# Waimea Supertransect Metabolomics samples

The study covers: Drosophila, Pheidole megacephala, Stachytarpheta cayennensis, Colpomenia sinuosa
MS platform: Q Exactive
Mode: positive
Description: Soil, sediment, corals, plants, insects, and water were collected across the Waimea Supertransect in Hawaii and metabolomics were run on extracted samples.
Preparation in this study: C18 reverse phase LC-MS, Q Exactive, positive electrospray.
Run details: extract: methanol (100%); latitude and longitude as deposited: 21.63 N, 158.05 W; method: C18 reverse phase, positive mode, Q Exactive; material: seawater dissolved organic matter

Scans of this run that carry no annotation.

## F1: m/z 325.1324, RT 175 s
strong (>30%): 307.087 307.124 325.129
medium (5-30%): 86.097 145.102 149.061 159.081 163.076 173.097 175.076 189.092 201.092 205.086 215.107 219.066 219.103 243.103 247.061 247.099 261.111 289.109 293.112

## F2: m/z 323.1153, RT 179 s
strong (>30%): 182.044 305.110 323.114
medium (5-30%): 93.071 141.067 152.071 173.097 175.075 189.091 203.071 217.084 231.099 235.097 245.079 245.118 259.098 277.111 287.094 287.133 291.096 291.133 305.149

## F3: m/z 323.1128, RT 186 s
strong (>30%): 120.081 217.085 259.097 287.092 305.108 323.113
medium (5-30%): 95.061 121.065 173.097 175.076 180.102 182.082 185.097 189.091 217.051 231.100 245.083 245.115 263.094 277.109 287.129 305.144

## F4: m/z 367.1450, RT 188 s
strong (>30%): 99.045 125.060 159.081 163.076 164.071 173.097 187.076 201.092 215.107 217.087 243.101 261.115 285.114 303.090 303.125 307.124 317.111 321.099 331.119 335.123 349.093 349.131

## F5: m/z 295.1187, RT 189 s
strong (>30%): 119.086 124.076 161.096 175.075 189.091 203.108 217.085 231.101 249.111 259.095 277.109 295.121
medium (5-30%): 161.060 163.111 189.054 207.100 217.050 235.059 235.094 250.108 263.102 277.073

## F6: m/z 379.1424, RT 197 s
strong (>30%): 347.123 361.134 379.139
medium (5-30%): 127.039 173.097 175.075 185.097 227.107 229.086 241.123 255.102 269.118 273.113 297.113 301.073 301.114 315.094 315.130 329.114 333.136 343.120 361.096

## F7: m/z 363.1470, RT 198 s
strong (>30%): 363.148
medium (5-30%): 133.102 135.081 211.112 225.091 225.129 229.122 243.102 253.124 257.119 271.134 285.079 285.116 299.129 299.165 303.090 303.126 317.105 327.124 331.128 345.101 345.138

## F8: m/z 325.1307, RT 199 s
strong (>30%): 159.081 173.096 175.075 177.091 191.070 201.091 205.085 215.107 219.101 229.086 233.117 247.096 261.113 265.107 279.123 289.107 289.139 293.092 307.118 325.126
medium (5-30%): 150.077 247.060

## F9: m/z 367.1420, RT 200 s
strong (>30%): 173.096 201.091 243.101 289.109 303.124 335.123 349.130 367.139
medium (5-30%): 157.101 159.080 187.075 187.112 215.107 229.050 257.116 261.113 271.098 275.129 285.113 317.107 321.135 331.119

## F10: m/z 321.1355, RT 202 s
strong (>30%): 257.117 289.118 303.126 321.135
medium (5-30%): 124.076 157.102 161.096 173.096 187.076 187.112 201.091 215.070 215.106 229.122 243.066 243.100 261.074 261.116 275.129 285.114 303.090 303.170

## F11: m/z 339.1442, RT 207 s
strong (>30%): 159.081 173.096 177.091 187.112 201.091 215.107 219.101 229.085 229.122 233.081 233.117 243.102 247.096 257.118 261.077 261.113 275.129 303.123 321.135 339.143
medium (5-30%): 163.075 189.091

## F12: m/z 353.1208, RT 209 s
strong (>30%): 173.096 187.112 189.091 201.091 215.070 215.106 219.101 229.087 229.122 243.102 247.095 257.117 261.147 275.092 275.125 289.108 289.144 307.118 317.139 335.113 335.150 353.121

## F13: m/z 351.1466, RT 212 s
strong (>30%): 333.136 351.143
medium (5-30%): 173.096 175.076 185.096 189.091 227.107 231.066 231.102 245.116 255.102 259.131 273.078 273.113 287.129 291.125 305.139 315.124 315.160 319.126 333.099 333.172

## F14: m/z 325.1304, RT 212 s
strong (>30%): 173.097 177.091 187.076 187.112 191.107 201.091 203.108 205.086 215.107 219.102 233.081 233.117 247.096 247.133 261.113 265.108 275.093 279.123 289.144 293.104 307.119 325.127

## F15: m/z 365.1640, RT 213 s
strong (>30%): 241.122 287.129 301.145 347.151 365.160
medium (5-30%): 175.076 199.112 213.092 227.106 231.101 245.080 259.095 259.133 273.114 273.145 301.113 305.105 319.155 329.139 333.101 333.143 347.113

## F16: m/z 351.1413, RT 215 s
strong (>30%): 273.114 287.129 333.135 351.143
medium (5-30%): 173.096 175.076 189.091 199.112 217.122 227.107 231.101 241.123 245.079 245.118 255.101 259.134 273.080 291.124 305.139 315.124 319.125 333.097

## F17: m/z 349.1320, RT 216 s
strong (>30%): 331.120 331.157 332.120 349.129
medium (5-30%): 173.096 201.091 211.112 215.107 229.086 229.122 243.100 243.138 257.118 271.100 271.135 285.115 285.150 289.111 289.146 303.125 313.145 317.112

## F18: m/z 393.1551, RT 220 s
strong (>30%): 375.145 393.154
medium (5-30%): 95.050 159.081 213.129 215.108 227.107 241.123 255.104 269.119 287.130 301.111 301.146 315.089 315.125 329.141 333.136 347.151 357.137 357.170 361.132 375.183

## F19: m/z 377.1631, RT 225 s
strong (>30%): 299.129 359.149 377.158
medium (5-30%): 99.045 109.066 135.081 159.081 201.092 211.113 225.128 239.107 253.123 257.119 271.134 281.118 285.150 313.144 317.141 327.125 331.155 341.139 359.191

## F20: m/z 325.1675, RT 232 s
strong (>30%): 159.117 173.096 177.091 187.076 187.112 201.092 201.128 205.086 215.107 219.101 229.122 233.081 233.117 247.097 247.133 261.150 265.107 275.092 275.126 289.144 293.103 307.155

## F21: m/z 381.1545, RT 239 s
strong (>30%): 109.065 145.102 151.062 161.097 173.096 201.092 215.107 229.086 229.123 243.102 243.139 257.117 261.112 271.097 285.113 289.109 303.124 331.119 349.129 363.147 363.182 381.154

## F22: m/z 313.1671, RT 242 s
strong (>30%): 105.070 133.101 147.081 161.060 175.076 175.112 189.091 189.127 193.086 203.071 203.107 207.066 207.101 217.123 221.081 221.117 235.095 235.133 249.149 253.105 263.128 281.103

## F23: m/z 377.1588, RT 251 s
strong (>30%): 299.128 359.148 359.186 377.158
medium (5-30%): 119.086 135.080 211.112 225.092 229.122 239.107 253.123 257.118 271.133 285.113 285.149 299.165 313.143 313.181 317.139 327.123 331.154 345.134

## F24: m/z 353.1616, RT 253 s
strong (>30%): 119.086 135.080 159.117 173.096 187.112 189.091 201.091 215.107 219.102 229.123 233.117 243.102 247.096 247.132 257.118 261.075 261.113 275.128 303.123 321.134 335.149 353.163

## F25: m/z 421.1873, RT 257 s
strong (>30%): 93.070 105.070 107.086 109.065 119.086 123.081 135.081 145.101 163.076 171.117 173.096 215.107 269.118 283.133 311.129 325.144 343.118 343.156 389.162 403.172 403.214 421.193

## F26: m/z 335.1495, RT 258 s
strong (>30%): 215.107 229.123 243.102 243.138 257.117 258.113 275.129 303.124 317.139 317.176 335.148
medium (5-30%): 173.096 177.091 187.112 201.091 201.128 229.087 257.153 261.112 271.169 275.092 289.145

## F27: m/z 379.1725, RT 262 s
strong (>30%): 107.086 119.086 157.101 173.097 199.112 227.108 241.123 255.138 259.133 269.119 273.147 287.093 287.130 301.109 301.145 315.161 319.156 329.140 347.151 361.163 361.206 379.176

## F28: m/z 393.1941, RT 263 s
strong (>30%): 99.044 133.102 135.081 145.101 161.096 189.091 213.092 227.107 241.123 255.139 273.113 283.133 287.129 297.149 301.144 315.124 315.160 343.156 361.127 361.169 375.181 393.196

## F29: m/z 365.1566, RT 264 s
strong (>30%): 119.086 171.117 185.096 189.091 199.112 213.127 227.107 241.122 245.117 255.102 259.134 273.113 287.128 287.165 305.139 315.123 315.160 329.175 333.133 347.149 347.185 365.158

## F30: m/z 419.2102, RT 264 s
strong (>30%): 99.045 109.065 119.086 121.102 123.081 133.102 135.080 145.102 157.102 161.097 171.118 175.077 189.092 190.122 213.092 267.140 341.178 359.149 387.144 387.184 401.159 401.199

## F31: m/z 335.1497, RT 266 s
strong (>30%): 201.092 215.107 229.122 243.102 257.117 257.154 275.128 303.123 317.139 317.176 335.148
medium (5-30%): 145.101 157.101 173.096 187.112 201.127 215.142 243.139 271.170 285.113 289.144 303.159

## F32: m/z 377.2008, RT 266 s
strong (>30%): 201.127 211.112 229.123 239.108 243.102 253.123 257.118 271.134 281.153 285.113 285.149 299.128 299.164 313.180 317.139 327.159 331.192 345.134 345.171 359.148 359.187 377.197

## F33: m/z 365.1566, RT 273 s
strong (>30%): 107.086 133.101 157.101 185.097 199.112 203.107 227.107 245.117 255.102 255.138 269.154 273.113 273.147 287.129 287.165 305.139 315.160 329.176 333.134 333.171 347.186 365.160

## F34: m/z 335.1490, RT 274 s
strong (>30%): 173.096 187.112 201.092 215.107 229.123 243.102 257.118 257.154 275.129 275.166 303.125 303.161 317.176 335.148
medium (5-30%): 201.128 215.143 243.138 261.113 271.171 285.150 289.182 317.139

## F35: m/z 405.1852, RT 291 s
strong (>30%): 311.201 313.144 355.191 373.164 387.222 405.191
medium (5-30%): 105.071 107.086 133.102 135.081 145.101 159.117 211.113 239.143 241.124 253.122 255.138 295.134 327.159 327.197 345.170 373.203

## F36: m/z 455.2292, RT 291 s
strong (>30%): 455.228
medium (5-30%): 93.071 95.086 107.086 109.065 119.086 121.101 133.102 135.081 145.101 147.081 149.096 159.117 161.097 163.076 173.097 187.113 189.092 201.092 213.128 229.123 437.192

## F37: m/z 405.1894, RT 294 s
strong (>30%): 121.101 295.134 313.146 327.161 373.165 373.204 405.189
medium (5-30%): 81.071 93.071 95.086 107.086 109.066 119.086 133.102 161.097 173.134 175.112 267.140 299.166 345.171 355.192 387.221

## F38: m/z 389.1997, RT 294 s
strong (>30%): 297.149 357.170 389.195
medium (5-30%): 105.071 107.086 119.086 123.081 133.101 135.081 145.101 159.117 173.097 199.113 211.113 241.124 269.118 269.154 297.113 311.164 329.175 357.133 371.183

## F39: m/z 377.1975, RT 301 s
strong (>30%): 285.149 299.165 317.175 327.159 345.171 377.195
medium (5-30%): 95.086 105.070 107.086 123.081 133.102 157.102 171.117 173.097 229.123 239.108 243.139 257.154 267.138 271.170 303.160 359.185

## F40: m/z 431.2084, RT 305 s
strong (>30%): 119.086 431.204
medium (5-30%): 93.071 95.086 105.070 107.086 109.102 121.102 123.081 133.102 135.080 145.102 147.081 147.117 149.097 173.097 175.113 311.128 339.160 399.180 413.196 413.238

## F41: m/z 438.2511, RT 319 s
strong (>30%): 93.070 95.086 105.070 107.086 109.102 119.086 121.102 133.101 145.101 165.091 215.106 283.170 311.165 315.159 329.138 343.192 371.186 385.200 389.197 403.211 406.176 421.222

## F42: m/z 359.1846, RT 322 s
strong (>30%): 161.096 183.117 299.165 327.160 359.184
medium (5-30%): 95.086 107.086 121.102 123.081 131.049 225.128 239.107 239.144 253.123 267.138 281.154 285.150 299.128 327.123 327.196 341.174 341.212

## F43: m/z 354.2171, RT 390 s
strong (>30%): 318.241
medium (5-30%): 178.120 192.100 354.217
